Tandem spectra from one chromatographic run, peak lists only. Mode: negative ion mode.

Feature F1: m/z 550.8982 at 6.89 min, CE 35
strong (>30%): 156.9902
medium (5-30%): 158.9883

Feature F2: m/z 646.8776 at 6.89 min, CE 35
strong (>30%): 156.9902
medium (5-30%): 352.9439
weak (<5%): 254.9670

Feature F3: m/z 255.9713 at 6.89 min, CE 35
strong (>30%): 60.0168 59.0134

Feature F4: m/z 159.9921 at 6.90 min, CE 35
strong (>30%): 60.0168 59.0134
medium (5-30%): 62.0210 61.9879
weak (<5%): 61.0177

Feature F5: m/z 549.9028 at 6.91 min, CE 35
strong (>30%): 157.9936 156.9902
medium (5-30%): 158.9883

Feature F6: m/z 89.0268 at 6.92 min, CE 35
strong (>30%): 89.0239 43.0185
medium (5-30%): 41.0029

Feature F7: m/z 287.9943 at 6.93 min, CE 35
strong (>30%): 59.0134

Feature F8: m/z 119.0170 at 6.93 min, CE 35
strong (>30%): 59.0134

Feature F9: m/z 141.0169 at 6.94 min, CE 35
strong (>30%): 59.0134

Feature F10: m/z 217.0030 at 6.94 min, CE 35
strong (>30%): 59.0134
medium (5-30%): 119.0164
weak (<5%): 89.0239

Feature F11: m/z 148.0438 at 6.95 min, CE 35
strong (>30%): 46.9957

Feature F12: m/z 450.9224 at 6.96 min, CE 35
strong (>30%): 156.9902 59.0134

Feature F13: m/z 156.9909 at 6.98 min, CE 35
strong (>30%): 59.0134

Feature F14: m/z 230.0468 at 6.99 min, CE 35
strong (>30%): 46.9956
medium (5-30%): 148.0430
weak (<5%): 59.0135

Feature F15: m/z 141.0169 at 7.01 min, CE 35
strong (>30%): 59.0134

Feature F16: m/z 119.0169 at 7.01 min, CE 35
strong (>30%): 59.0134

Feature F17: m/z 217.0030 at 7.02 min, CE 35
strong (>30%): 59.0134
weak (<5%): 174.9915

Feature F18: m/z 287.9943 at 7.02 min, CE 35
strong (>30%): 59.0134
medium (5-30%): 112.9851 60.0168
weak (<5%): 68.9954

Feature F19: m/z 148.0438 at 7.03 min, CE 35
strong (>30%): 46.9957

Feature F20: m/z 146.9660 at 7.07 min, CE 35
strong (>30%): 61.9879

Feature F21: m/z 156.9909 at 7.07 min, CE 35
strong (>30%): 59.0134

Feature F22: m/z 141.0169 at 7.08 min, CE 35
strong (>30%): 59.0134

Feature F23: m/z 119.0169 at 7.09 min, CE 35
strong (>30%): 59.0134

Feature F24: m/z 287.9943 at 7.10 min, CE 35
strong (>30%): 59.0134

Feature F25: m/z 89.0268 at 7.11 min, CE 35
strong (>30%): 89.0240 43.0185
medium (5-30%): 41.0029

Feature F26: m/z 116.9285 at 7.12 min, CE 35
strong (>30%): 116.9279 99.9253
medium (5-30%): 59.0134
weak (<5%): 74.0243 71.0498

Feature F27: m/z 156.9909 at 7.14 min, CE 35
strong (>30%): 59.0134

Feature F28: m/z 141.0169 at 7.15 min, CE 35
strong (>30%): 59.0134

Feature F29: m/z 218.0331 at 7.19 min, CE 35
strong (>30%): 60.0167 59.0134
medium (5-30%): 82.0295 43.0015

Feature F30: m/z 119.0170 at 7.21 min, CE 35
strong (>30%): 59.0134

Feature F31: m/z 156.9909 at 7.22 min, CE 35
strong (>30%): 59.0134

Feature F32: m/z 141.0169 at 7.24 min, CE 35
strong (>30%): 59.0134

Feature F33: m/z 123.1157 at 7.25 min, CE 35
strong (>30%): 123.1151
weak (<5%): 118.9130 79.9569 73.9034 61.9879 59.0134 55.0498

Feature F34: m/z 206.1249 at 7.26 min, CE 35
strong (>30%): 124.1213
medium (5-30%): 59.0134

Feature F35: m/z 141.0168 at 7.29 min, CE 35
strong (>30%): 60.0168 59.0135

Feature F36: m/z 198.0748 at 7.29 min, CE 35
strong (>30%): 116.0711
medium (5-30%): 59.0134

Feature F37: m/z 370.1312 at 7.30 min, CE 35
strong (>30%): 206.1241 124.1213
medium (5-30%): 141.0163 59.0134

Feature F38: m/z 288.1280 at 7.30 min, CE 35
strong (>30%): 124.1213
medium (5-30%): 206.1241 59.0134

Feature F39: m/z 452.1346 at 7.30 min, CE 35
strong (>30%): 206.1241 141.0163 124.1213
medium (5-30%): 59.0134

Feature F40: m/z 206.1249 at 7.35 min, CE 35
strong (>30%): 124.1213
medium (5-30%): 59.0135

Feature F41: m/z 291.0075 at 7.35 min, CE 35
strong (>30%): 127.0007 59.0134
medium (5-30%): 141.0163

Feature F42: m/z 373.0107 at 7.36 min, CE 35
strong (>30%): 141.0163 127.0007 59.0134

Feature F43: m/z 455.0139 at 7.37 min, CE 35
strong (>30%): 141.0163 127.0007 59.0134
medium (5-30%): 209.0034
weak (<5%): 291.0063 223.0191

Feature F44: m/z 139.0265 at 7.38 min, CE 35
strong (>30%): 109.9777 108.3791 101.8194 80.7924 75.5308 73.6278 70.6526 69.9440 60.5816 49.2231 49.1822 48.3123 43.8739 42.3162 41.9982

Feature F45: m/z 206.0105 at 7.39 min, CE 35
strong (>30%): 124.1213 124.0068 79.9569
medium (5-30%): 59.0134

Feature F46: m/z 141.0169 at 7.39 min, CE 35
strong (>30%): 59.0134

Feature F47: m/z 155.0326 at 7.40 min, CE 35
strong (>30%): 73.0291 59.0134

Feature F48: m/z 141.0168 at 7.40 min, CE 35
strong (>30%): 60.0168 59.0134

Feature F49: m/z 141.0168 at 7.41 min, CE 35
strong (>30%): 61.0176 59.0134
medium (5-30%): 60.0168

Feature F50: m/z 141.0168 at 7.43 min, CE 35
strong (>30%): 61.0177 59.0134
medium (5-30%): 60.0168

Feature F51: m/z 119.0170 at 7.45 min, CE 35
strong (>30%): 59.0134

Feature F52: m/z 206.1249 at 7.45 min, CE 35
strong (>30%): 124.1213
medium (5-30%): 124.0068 59.0134

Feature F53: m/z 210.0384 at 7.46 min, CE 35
strong (>30%): 128.0347

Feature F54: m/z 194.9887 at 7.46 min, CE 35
strong (>30%): 68.9953 59.0134
medium (5-30%): 112.9850 101.0015

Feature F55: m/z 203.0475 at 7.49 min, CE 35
strong (>30%): 121.0438 77.0542
medium (5-30%): 102.0271

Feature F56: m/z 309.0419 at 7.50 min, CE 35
strong (>30%): 143.0257
medium (5-30%): 309.0411 77.0542
weak (<5%): 123.0027

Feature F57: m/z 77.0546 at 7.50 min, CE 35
strong (>30%): 77.0542 59.0134

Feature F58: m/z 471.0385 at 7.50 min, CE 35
strong (>30%): 225.0286 143.0257
medium (5-30%): 307.0316
weak (<5%): 141.0163

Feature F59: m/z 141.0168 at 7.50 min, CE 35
strong (>30%): 59.0134

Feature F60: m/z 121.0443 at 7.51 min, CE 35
strong (>30%): 78.0575 77.0542
medium (5-30%): 103.0305

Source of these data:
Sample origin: Homo sapiens
MS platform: Thermo Orbitrap Fusion Lumos Tribrid
Preparation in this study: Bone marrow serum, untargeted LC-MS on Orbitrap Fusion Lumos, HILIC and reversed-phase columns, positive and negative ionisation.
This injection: treatment: CD19 CAR T cell therapy; clinical group: leukemia, short-term responder to CD19 CAR T therapy; material: bone marrow serum; method: HILIC negative; time: day 28 after CAR T infusion
Data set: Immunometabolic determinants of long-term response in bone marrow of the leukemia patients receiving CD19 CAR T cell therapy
